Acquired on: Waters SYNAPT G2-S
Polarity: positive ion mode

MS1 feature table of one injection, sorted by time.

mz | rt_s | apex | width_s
343.220 | 587 | 3.2e2 | 33
139.088 | 587 | 3.2e2 | 20
204.123 | 587 | 3.2e2 | 61
297.050 | 587 | 2.9e2 | 32
498.899 | 587 | 2.6e2 | 23
164.082 | 587 | 2.5e2 | 33
171.100 | 590 | 1.4e3 | 252
383.276 | 590 | 1.3e3 | 20
405.173 | 590 | 1.2e3 | 116
216.837 | 590 | 1.2e3 | 65
236.168 | 590 | 7.5e2 | 48
252.875 | 590 | 6.0e2 | 50
194.118 | 590 | 5.8e2 | 128
353.266 | 590 | 5.6e2 | 17
218.108 | 590 | 4.3e2 | 28
257.955 | 590 | 4.1e2 | 28
153.103 | 590 | 3.4e2 | 84
399.249 | 590 | 3.3e2 | 25
201.111 | 590 | 3.1e2 | 32
121.040 | 590 | 2.9e2 | 53
123.092 | 595 | 1.4e3 | 241
268.850 | 595 | 7.9e2 | 40
250.178 | 595 | 3.5e2 | 28
343.172 | 595 | 2.8e2 | 20
277.105 | 595 | 2.8e2 | 35
261.110 | 598 | 9.8e2 | 200
261.131 | 598 | 9.7e2 | 96
582.860 | 598 | 8.0e2 | 128
224.030 | 598 | 7.3e2 | 96
398.242 | 598 | 4.7e2 | 108
320.864 | 598 | 4.7e2 | 56
195.122 | 598 | 4.3e2 | 37
637.246 | 598 | 3.8e2 | 45
190.097 | 598 | 3.7e2 | 104
621.270 | 598 | 3.7e2 | 89
300.788 | 598 | 3.2e2 | 48
449.203 | 598 | 3.1e2 | 28
231.146 | 598 | 3.0e2 | 36
284.330 | 598 | 2.8e2 | 32
217.105 | 603 | 4.1e3 | 248
361.146 | 603 | 1.8e3 | 249
171.150 | 603 | 1.6e3 | 281
377.207 | 603 | 6.7e2 | 28
336.837 | 603 | 4.2e2 | 84
271.185 | 603 | 3.9e2 | 40
164.144 | 603 | 3.2e2 | 32
421.146 | 607 | 9.4e2 | 88
289.125 | 607 | 7.7e2 | 145
187.095 | 607 | 5.1e2 | 144
153.067 | 607 | 5.1e2 | 68
229.068 | 607 | 4.8e2 | 81
166.109 | 607 | 4.8e2 | 40
274.171 | 607 | 4.3e2 | 36
107.061 | 607 | 4.2e2 | 85
287.146 | 607 | 3.2e2 | 23
181.096 | 607 | 3.2e2 | 125
100.076 | 607 | 3.2e2 | 51
241.175 | 607 | 2.9e2 | 48
222.850 | 607 | 2.5e2 | 51
335.220 | 607 | 1.9e2 | 33
273.094 | 610 | 2.7e3 | 207
301.075 | 610 | 1.7e3 | 160
199.181 | 610 | 1.1e3 | 101
284.295 | 610 | 8.3e2 | 28
161.108 | 610 | 4.8e2 | 152
178.134 | 610 | 4.7e2 | 68
255.120 | 610 | 4.7e2 | 116
163.123 | 610 | 4.2e2 | 41
229.105 | 610 | 4.1e2 | 80
420.885 | 610 | 3.7e2 | 48
294.938 | 610 | 3.1e2 | 28
155.155 | 610 | 3.1e2 | 112
206.129 | 610 | 3.0e2 | 41
342.859 | 610 | 2.6e2 | 40
154.098 | 610 | 2.6e2 | 61
397.292 | 615 | 7.0e2 | 25
333.151 | 615 | 6.1e2 | 33
215.089 | 615 | 6.0e2 | 85
441.318 | 615 | 5.3e2 | 16
240.003 | 615 | 4.5e2 | 229
750.780 | 615 | 4.0e2 | 33
362.151 | 615 | 4.0e2 | 56
167.079 | 615 | 3.9e2 | 36
509.196 | 615 | 3.5e2 | 97
565.232 | 615 | 3.4e2 | 49
368.425 | 615 | 3.4e2 | 163
304.300 | 615 | 3.1e2 | 159
377.174 | 615 | 3.0e2 | 56
272.153 | 615 | 2.8e2 | 36
174.103 | 615 | 2.8e2 | 36
631.273 | 615 | 2.8e2 | 40
173.079 | 618 | 4.0e3 | 244
383.314 | 618 | 1.5e3 | 12
174.127 | 618 | 1.2e3 | 112
234.894 | 618 | 5.0e2 | 128
231.122 | 618 | 4.6e2 | 89
260.899 | 618 | 4.6e2 | 51
401.142 | 618 | 3.7e2 | 59
549.193 | 618 | 3.2e2 | 120
150.977 | 618 | 3.1e2 | 71
